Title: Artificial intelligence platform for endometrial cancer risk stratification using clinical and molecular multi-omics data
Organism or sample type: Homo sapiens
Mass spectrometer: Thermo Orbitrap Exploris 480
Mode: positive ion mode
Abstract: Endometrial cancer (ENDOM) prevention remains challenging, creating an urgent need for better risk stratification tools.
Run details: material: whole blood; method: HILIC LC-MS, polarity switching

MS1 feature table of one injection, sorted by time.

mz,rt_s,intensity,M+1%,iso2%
818.509,109,2.0e6,50,-
782.645,109,1.5e6,-,-
798.598,109,1.2e6,-,-
745.478,110,8.2e5,-,-
490.459,110,4.9e5,-,-
792.550,111,3.1e6,-,-
769.555,111,1.5e6,-,-
84.286,111,1.5e6,-,-
761.451,111,8.1e5,-,-
802.535,111,2.5e6,51,-
618.478,111,8.1e5,-,-
463.342,111,6.0e5,-,-
171.087,111,4.5e5,-,-
778.537,112,5.7e6,53,-
770.602,112,5.2e6,43,-
754.575,112,6.7e5,-,-
91.170,112,6.3e5,-,-
437.148,112,5.0e5,-,-
200.237,113,1.8e6,-,-
241.170,113,5.9e5,-,-
799.603,113,5.1e5,-,-
428.373,113,4.7e5,-,-
87.401,113,3.2e6,-,-
449.362,113,8.9e5,-,-
633.449,113,8.9e5,-,-
164.935,113,6.3e5,-,-
768.552,114,3.6e6,-,-
740.559,114,1.0e6,-,-
251.201,114,9.9e5,-,-
784.661,114,6.3e5,-,-
547.435,114,5.7e5,-,-
470.392,114,5.2e5,-,-
114.091,114,5.1e5,-,-
825.559,115,1.7e6,-,-
615.459,115,9.4e5,-,-
122.071,115,1.9e6,-,-
562.491,115,7.1e5,-,-
504.412,115,5.5e5,-,-
113.046,115,5.3e5,-,-
122.081,115,5.2e5,-,-
